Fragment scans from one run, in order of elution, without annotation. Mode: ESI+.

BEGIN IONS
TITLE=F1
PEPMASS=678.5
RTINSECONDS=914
81.2 100
83.2 95
95.2 202
97.2 80
109.2 140
123.2 97
268.3 87
537.5 999
538.5 370
678.5 227
END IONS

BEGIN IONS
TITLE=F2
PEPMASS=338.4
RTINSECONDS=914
69.2 67
81.2 62
83.2 133
95.2 74
97.2 142
109.2 72
121.2 65
303.3 100
321.3 186
338.4 999
END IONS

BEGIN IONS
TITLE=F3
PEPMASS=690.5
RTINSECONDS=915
69.2 69
81.2 158
95.2 325
109.2 196
123.2 141
135.2 109
151.2 46
268.3 125
549.5 999
690.5 374
END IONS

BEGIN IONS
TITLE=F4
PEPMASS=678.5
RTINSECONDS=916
81.2 97
83.2 82
95.2 193
97.2 80
109.2 141
123.2 90
268.3 86
537.5 999
538.5 377
678.5 228
END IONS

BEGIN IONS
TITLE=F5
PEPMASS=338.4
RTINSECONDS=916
69.2 55
83.2 132
95.2 67
97.2 132
109.2 42
114.2 54
135.2 48
303.3 74
321.3 204
338.4 999
END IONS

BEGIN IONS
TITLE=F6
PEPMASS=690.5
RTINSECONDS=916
69.2 47
83.2 166
95.2 247
109.2 219
123.2 126
137.2 63
268.3 99
549.5 999
690.5 362
END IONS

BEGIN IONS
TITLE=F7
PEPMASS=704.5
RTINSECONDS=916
81.2 129
95.2 230
109.2 193
223.1 242
281.1 142
299.1 130
355.1 184
371.1 263
563.5 999
704.5 474
END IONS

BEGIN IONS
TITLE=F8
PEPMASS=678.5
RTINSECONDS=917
81.2 104
83.2 90
95.2 204
97.2 89
109.2 148
123.2 102
268.3 93
537.5 999
538.5 367
678.5 226
END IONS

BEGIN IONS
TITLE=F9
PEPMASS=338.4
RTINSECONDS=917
69.2 53
83.2 119
95.2 80
97.2 124
109.2 35
111.2 60
125.2 32
135.2 59
321.3 185
338.4 999
END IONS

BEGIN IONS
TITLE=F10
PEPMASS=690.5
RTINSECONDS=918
69.2 51
81.2 125
95.2 316
109.2 200
123.2 136
135.2 97
268.3 110
549.5 999
END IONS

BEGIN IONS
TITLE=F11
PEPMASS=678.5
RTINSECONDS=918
81.2 106
83.2 96
95.2 210
97.2 86
109.2 154
123.2 95
268.3 98
537.5 999
538.5 376
678.5 241
END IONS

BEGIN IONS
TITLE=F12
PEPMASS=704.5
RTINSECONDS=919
67.2 52
83.2 133
95.2 261
109.2 225
123.2 106
282.3 62
563.5 999
704.5 515
END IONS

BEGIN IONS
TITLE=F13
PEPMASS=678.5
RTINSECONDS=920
81.2 115
83.2 108
85.2 93
95.2 220
109.2 153
123.2 103
268.3 97
537.5 999
538.5 380
678.5 231
END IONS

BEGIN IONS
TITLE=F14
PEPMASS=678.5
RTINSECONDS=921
81.2 114
83.2 97
95.2 208
97.2 93
109.2 153
123.2 102
268.3 93
537.5 999
538.5 376
678.5 240
END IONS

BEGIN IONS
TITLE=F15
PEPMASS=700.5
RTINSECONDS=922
81.2 49
95.2 91
121.0 594
164.1 532
537.5 163
700.5 999
END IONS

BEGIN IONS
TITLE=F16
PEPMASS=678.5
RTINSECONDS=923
81.2 121
83.2 106
85.2 91
95.2 224
97.2 102
109.2 164
123.2 105
268.3 98
537.5 999
678.5 236
END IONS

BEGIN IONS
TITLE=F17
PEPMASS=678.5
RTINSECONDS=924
81.2 118
83.2 103
85.2 87
95.2 235
97.2 101
109.2 176
123.2 110
268.3 93
537.5 999
678.5 247
END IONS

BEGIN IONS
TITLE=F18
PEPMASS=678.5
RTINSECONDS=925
81.2 132
83.2 107
85.2 99
95.2 240
97.2 100
109.2 171
123.2 113
268.3 99
537.5 999
678.5 246
END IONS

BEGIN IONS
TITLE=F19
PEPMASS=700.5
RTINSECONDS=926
81.2 55
95.2 89
109.2 65
121.0 512
164.1 567
537.5 170
700.5 999
END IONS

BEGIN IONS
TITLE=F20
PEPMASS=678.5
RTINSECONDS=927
81.2 147
83.2 121
85.2 123
95.2 290
97.2 114
109.2 194
123.2 122
268.3 110
537.5 999
678.5 257
END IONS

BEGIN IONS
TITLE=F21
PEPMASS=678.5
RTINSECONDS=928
81.2 119
83.2 113
85.2 104
95.2 258
97.2 107
109.2 196
123.2 112
268.3 107
537.5 999
678.5 273
END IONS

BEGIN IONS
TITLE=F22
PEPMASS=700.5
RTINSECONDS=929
83.2 39
95.2 103
121.0 587
164.1 616
559.5 73
700.5 999
END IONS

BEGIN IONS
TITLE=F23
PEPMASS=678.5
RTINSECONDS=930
81.2 142
83.2 114
85.2 106
95.2 302
97.2 123
109.2 200
123.2 123
268.3 98
537.5 999
678.5 277
END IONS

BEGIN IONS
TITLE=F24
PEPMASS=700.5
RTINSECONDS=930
81.2 46
95.2 105
109.2 95
121.0 620
164.1 622
700.5 999
END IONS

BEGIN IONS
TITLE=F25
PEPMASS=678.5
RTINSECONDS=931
81.2 159
83.2 127
85.2 116
95.2 300
97.2 133
109.2 208
123.2 134
268.3 107
537.5 999
678.5 283
END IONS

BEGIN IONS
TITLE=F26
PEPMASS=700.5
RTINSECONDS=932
95.2 99
109.2 54
121.0 559
164.1 596
700.5 999
END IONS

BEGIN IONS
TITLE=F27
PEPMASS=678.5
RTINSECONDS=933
81.2 109
95.2 213
97.2 79
109.2 159
111.2 61
123.2 88
137.2 77
268.3 92
537.5 999
678.5 296
END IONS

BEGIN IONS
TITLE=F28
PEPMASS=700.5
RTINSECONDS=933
81.2 45
95.2 63
109.2 86
121.0 628
164.1 576
537.5 163
700.5 999
END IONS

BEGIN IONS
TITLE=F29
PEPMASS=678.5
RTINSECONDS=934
81.2 139
83.2 120
95.2 277
97.2 125
109.2 186
123.2 109
137.2 87
268.3 90
537.5 999
678.5 307
END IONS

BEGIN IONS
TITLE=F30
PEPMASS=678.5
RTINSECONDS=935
81.2 147
83.2 134
95.2 254
97.2 115
109.2 187
123.2 133
137.2 87
268.3 86
537.5 999
678.5 288
END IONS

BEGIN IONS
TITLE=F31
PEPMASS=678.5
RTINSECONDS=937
81.2 98
95.2 211
109.2 150
123.2 96
137.2 68
268.3 80
299.3 41
537.5 999
678.5 302
END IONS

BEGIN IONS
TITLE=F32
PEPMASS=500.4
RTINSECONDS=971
304.2 633
330.2 226
346.3 54
500.4 999
END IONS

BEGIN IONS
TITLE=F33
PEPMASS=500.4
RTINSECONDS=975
304.2 537
330.2 235
346.3 55
500.4 999
END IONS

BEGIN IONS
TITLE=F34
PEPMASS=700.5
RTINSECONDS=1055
83.2 52
121.0 629
537.5 159
700.5 999
END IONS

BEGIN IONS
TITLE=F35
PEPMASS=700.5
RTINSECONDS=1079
81.2 46
95.2 98
121.0 606
164.1 552
700.5 999
END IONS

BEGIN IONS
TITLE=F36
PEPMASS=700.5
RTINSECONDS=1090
83.2 50
95.2 71
164.1 613
700.5 999
END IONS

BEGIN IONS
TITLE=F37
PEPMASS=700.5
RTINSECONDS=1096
95.2 115
109.2 51
121.0 514
164.1 513
700.5 999
END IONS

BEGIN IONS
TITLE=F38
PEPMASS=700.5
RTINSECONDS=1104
81.2 44
121.0 545
164.1 502
700.5 999
END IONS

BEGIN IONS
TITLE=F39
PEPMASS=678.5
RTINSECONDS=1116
81.2 114
95.2 222
97.2 81
109.2 169
123.2 107
137.2 74
268.3 90
299.3 60
537.5 999
678.5 313
END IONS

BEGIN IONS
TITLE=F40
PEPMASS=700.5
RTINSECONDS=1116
83.2 44
95.2 72
109.2 68
121.0 662
164.1 617
537.5 158
559.5 67
700.5 999
END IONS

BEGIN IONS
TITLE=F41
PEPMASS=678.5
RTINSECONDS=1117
81.2 80
85.2 80
95.2 185
97.2 73
109.2 125
111.2 63
123.2 92
268.3 72
537.5 999
678.5 259
END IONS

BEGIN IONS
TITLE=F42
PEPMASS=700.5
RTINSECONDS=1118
81.2 47
95.2 78
109.2 68
121.0 592
164.1 589
537.5 224
700.5 999
END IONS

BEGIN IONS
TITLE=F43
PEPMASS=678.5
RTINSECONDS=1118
81.2 127
83.2 108
85.2 106
95.2 246
97.2 104
109.2 179
123.2 120
268.3 104
537.5 999
678.5 255
END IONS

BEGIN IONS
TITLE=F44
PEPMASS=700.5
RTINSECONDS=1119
81.2 55
95.2 64
109.2 71
121.0 613
146.1 48
164.1 578
537.5 180
563.5 119
700.5 999
END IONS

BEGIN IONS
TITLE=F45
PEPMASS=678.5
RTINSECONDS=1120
81.2 109
83.2 101
95.2 215
97.2 90
109.2 152
123.2 101
268.3 87
537.5 999
538.5 381
678.5 249
END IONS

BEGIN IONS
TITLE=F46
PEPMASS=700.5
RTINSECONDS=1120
81.2 55
95.2 86
109.2 56
121.0 622
137.2 36
164.1 568
401.2 25
537.5 200
563.5 89
700.5 999
END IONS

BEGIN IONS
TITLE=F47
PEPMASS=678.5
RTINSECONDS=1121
81.2 125
83.2 100
85.2 95
95.2 227
97.2 99
109.2 172
123.2 106
268.3 99
537.5 999
678.5 249
END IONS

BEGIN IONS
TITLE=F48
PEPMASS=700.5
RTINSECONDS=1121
81.2 52
95.2 82
109.2 74
121.0 582
146.1 38
164.1 604
537.5 194
563.5 84
700.5 999
END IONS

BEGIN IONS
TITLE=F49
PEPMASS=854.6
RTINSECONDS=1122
83.2 83
95.2 160
109.2 109
123.2 123
188.1 242
220.1 133
304.1 120
551.5 999
836.6 154
854.6 851
END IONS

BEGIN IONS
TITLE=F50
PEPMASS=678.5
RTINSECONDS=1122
81.2 118
83.2 103
85.2 97
95.2 238
97.2 98
109.2 177
123.2 116
268.3 95
537.5 999
678.5 252
END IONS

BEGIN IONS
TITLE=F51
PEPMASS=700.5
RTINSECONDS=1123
81.2 54
95.2 113
109.2 65
121.0 588
146.1 35
164.1 585
537.5 146
563.5 63
700.5 999
END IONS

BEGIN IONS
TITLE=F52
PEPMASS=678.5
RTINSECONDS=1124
81.2 132
83.2 108
85.2 95
95.2 231
97.2 95
109.2 167
123.2 104
268.3 100
537.5 999
678.5 253
END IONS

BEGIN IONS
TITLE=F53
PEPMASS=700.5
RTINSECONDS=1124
83.2 51
95.2 125
109.2 76
121.0 617
146.1 42
164.1 660
537.5 192
559.5 61
700.5 999
END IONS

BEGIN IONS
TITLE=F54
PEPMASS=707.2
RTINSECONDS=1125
81.2 55
95.2 71
109.2 44
203.1 141
365.1 999
563.5 189
704.5 75
END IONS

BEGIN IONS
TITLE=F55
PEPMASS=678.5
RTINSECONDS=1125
81.2 111
83.2 95
85.2 94
95.2 214
97.2 89
109.2 163
123.2 102
268.3 93
537.5 999
678.5 236
END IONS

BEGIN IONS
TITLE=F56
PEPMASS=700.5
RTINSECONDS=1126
81.2 59
95.2 132
121.0 512
137.2 55
164.1 555
700.5 999
END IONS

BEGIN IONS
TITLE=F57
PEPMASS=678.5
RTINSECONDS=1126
81.2 117
83.2 109
85.2 101
95.2 234
97.2 100
109.2 168
123.2 117
268.3 93
537.5 999
678.5 246
END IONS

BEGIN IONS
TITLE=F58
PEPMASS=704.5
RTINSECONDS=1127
81.2 150
95.2 191
109.2 176
123.2 87
137.2 85
203.1 84
282.3 73
365.1 750
563.5 999
704.5 437
END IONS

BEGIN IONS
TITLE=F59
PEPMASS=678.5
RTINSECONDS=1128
81.2 123
83.2 113
85.2 98
95.2 252
97.2 98
109.2 182
123.2 123
268.3 92
537.5 999
678.5 257
END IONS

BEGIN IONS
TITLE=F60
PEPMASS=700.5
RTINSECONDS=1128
81.2 42
95.2 113
109.2 61
121.0 502
164.1 548
700.5 999
END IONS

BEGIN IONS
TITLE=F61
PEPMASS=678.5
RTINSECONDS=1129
81.2 121
83.2 114
85.2 101
95.2 238
97.2 103
109.2 176
123.2 119
268.3 99
537.5 999
678.5 250
END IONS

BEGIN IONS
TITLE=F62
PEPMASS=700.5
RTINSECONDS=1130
81.2 48
95.2 122
109.2 75
121.0 598
137.2 67
164.1 567
700.5 999
END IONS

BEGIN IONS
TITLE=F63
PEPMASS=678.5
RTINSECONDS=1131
81.2 134
83.2 111
85.2 108
95.2 269
97.2 112
109.2 178
123.2 119
268.3 107
537.5 999
678.5 266
END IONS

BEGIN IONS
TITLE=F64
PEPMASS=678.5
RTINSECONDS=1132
81.2 115
83.2 107
85.2 99
95.2 227
97.2 104
109.2 168
123.2 110
268.3 88
537.5 999
678.5 258
END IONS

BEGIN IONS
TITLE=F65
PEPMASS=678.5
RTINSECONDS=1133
81.2 132
83.2 109
85.2 103
95.2 253
97.2 98
109.2 180
123.2 124
268.3 105
537.5 999
678.5 262
END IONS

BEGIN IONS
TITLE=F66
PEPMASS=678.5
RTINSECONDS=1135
81.2 113
83.2 102
85.2 97
95.2 240
97.2 100
109.2 170
123.2 119
268.3 95
537.5 999
678.5 257
END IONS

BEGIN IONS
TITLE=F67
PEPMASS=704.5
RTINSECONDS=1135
69.2 44
81.2 144
95.2 289
109.2 161
123.2 94
137.2 68
282.3 78
563.5 999
704.5 380
END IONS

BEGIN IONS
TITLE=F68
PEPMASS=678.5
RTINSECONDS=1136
81.2 128
83.2 121
85.2 113
95.2 263
97.2 96
109.2 187
123.2 115
268.3 107
537.5 999
678.5 256
END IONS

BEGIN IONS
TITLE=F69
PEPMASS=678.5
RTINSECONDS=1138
81.2 144
83.2 130
85.2 116
95.2 279
97.2 131
109.2 175
123.2 128
268.3 100
537.5 999
678.5 269
END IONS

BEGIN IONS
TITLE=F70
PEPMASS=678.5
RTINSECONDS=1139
81.2 129
83.2 130
85.2 113
95.2 276
97.2 128
109.2 199
123.2 121
268.3 110
537.5 999
678.5 255
END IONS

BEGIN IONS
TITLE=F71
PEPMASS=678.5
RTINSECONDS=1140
81.2 127
83.2 133
85.2 113
95.2 273
97.2 107
109.2 189
123.2 123
268.3 108
537.5 999
678.5 267
END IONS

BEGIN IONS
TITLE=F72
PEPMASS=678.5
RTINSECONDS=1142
81.2 129
83.2 115
85.2 114
95.2 273
97.2 119
109.2 200
123.2 139
268.3 112
537.5 999
678.5 264
END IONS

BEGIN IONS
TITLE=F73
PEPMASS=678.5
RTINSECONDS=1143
81.2 145
83.2 119
85.2 107
95.2 292
97.2 105
109.2 197
123.2 118
268.3 94
537.5 999
678.5 282
END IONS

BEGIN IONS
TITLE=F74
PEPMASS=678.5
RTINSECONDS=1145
81.2 133
83.2 129
85.2 111
95.2 248
97.2 107
109.2 188
123.2 130
268.3 100
537.5 999
678.5 275
END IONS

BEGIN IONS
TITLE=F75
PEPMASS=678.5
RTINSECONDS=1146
81.2 151
83.2 128
95.2 261
97.2 118
109.2 200
123.2 141
137.2 97
268.3 103
537.5 999
678.5 277
END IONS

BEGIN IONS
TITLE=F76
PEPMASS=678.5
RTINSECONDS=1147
81.2 140
83.2 137
95.2 295
97.2 110
109.2 222
123.2 112
137.2 95
268.3 104
537.5 999
678.5 284
END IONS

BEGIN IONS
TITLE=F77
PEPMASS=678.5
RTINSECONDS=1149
81.2 178
95.2 281
109.2 197
123.2 125
137.2 80
268.3 111
537.5 999
678.5 299
END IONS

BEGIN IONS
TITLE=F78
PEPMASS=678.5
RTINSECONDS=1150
81.2 142
95.2 288
97.2 114
109.2 202
123.2 129
137.2 112
268.3 122
299.3 51
537.5 999
678.5 283
END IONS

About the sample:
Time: 12 days
Run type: medium control
Material: culture supernatant and cell pellet extract
Medium: R5A
Method: positive mode LC-MS/MS
Strain: SCSIO 001680 (strain 63)
Study: Streptomyces sp. SCSIO 001680 associated with nudibranch
Keywords: streptomyces metablom
